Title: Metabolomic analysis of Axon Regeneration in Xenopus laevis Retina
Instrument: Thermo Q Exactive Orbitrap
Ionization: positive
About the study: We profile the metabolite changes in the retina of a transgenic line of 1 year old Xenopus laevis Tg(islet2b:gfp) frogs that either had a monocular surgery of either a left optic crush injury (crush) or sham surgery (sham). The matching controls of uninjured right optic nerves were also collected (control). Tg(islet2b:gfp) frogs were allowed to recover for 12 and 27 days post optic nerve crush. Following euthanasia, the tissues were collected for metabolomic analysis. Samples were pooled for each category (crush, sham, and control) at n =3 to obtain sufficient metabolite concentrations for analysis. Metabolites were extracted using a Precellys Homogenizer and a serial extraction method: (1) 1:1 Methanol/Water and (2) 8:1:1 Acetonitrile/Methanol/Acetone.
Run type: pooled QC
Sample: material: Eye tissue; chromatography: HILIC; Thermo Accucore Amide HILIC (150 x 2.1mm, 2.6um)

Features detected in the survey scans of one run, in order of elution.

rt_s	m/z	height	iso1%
125	164.040	8.3e4	-
125	278.568	8.1e4	-
125	403.192	8.0e4	-
125	309.226	8.0e4	-
125	172.133	8.0e4	-
125	208.133	7.7e4	-
125	502.372	7.4e4	-
125	280.190	7.2e4	-
125	543.247	7.0e4	-
125	570.456	7.0e4	-
125	590.425	6.9e4	-
125	458.144	6.6e4	-
125	454.372	6.6e4	-
125	340.257	6.4e4	-
125	338.149	6.3e4	-
125	340.320	6.2e4	-
125	369.427	6.1e4	-
125	506.323	6.1e4	-
125	143.118	6.1e4	-
125	546.398	5.8e4	-
125	396.331	5.8e4	-
125	403.081	5.7e4	-
125	474.290	5.6e4	-
125	634.451	5.5e4	-
125	516.388	5.5e4	-
125	168.065	5.5e4	-
125	178.122	5.5e4	-
125	479.094	5.4e4	-
125	796.540	5.3e4	-
125	574.909	5.1e4	-
125	299.269	5.0e4	-
125	421.047	5.0e4	-
129	460.268	5.8e5	27
129	444.331	3.0e5	-
129	557.178	2.6e5	-
129	179.063	2.5e5	-
129	207.075	2.5e5	-
129	429.371	2.3e5	-
129	337.145	2.3e5	-
129	322.134	2.2e5	27
129	217.077	2.0e5	-
129	295.087	1.9e5	-
129	342.101	1.9e5	-
129	345.230	1.8e5	-
129	180.088	1.8e5	-
129	400.305	1.7e5	-
129	432.237	1.7e5	27
129	430.242	1.7e5	-
129	181.062	1.6e5	-
129	434.266	1.5e5	-
129	708.509	1.4e5	-
129	190.086	1.3e5	-
129	652.410	1.3e5	-
129	269.214	1.2e5	-
129	299.120	1.2e5	-
129	399.249	1.2e5	-
129	327.133	1.2e5	-
129	367.283	1.1e5	-
129	742.448	1.0e5	-
129	472.362	1.0e5	-
129	213.152	9.6e4	-
129	480.289	9.6e4	-
129	444.307	9.3e4	-
129	428.336	8.9e4	-
129	410.346	8.9e4	-
129	293.108	8.7e4	-
129	462.297	8.4e4	-
129	390.239	8.2e4	-
129	358.258	7.8e4	-
129	411.161	7.6e4	-
129	285.209	7.6e4	-
129	422.319	7.0e4	-
129	692.404	5.9e4	-
129	408.367	5.7e4	-
129	680.479	5.4e4	-
129	318.218	5.1e4	-
129	286.293	5.0e4	-
129	258.206	4.9e4	-
129	436.262	4.7e4	-
129	462.348	4.7e4	-
129	200.996	4.7e4	-
129	736.431	4.6e4	-
129	448.362	4.4e4	-
129	349.273	4.3e4	-
133	83.052	5.0e4	-
134	83.056	1.3e5	-
136	536.611	5.0e4	-
137	100.087	3.9e5	-
137	143.081	6.4e4	-
139	172.133	3.8e4	-
141	110.071	4.1e4	-
145	388.393	2.7e5	25
145	244.190	2.1e5	-
145	336.273	1.6e5	-
145	359.221	1.1e5	-
145	696.436	9.1e4	-
145	354.284	8.8e4	-
145	81.046	6.8e4	-
145	448.362	4.0e4	-
145	286.273	4.0e4	-
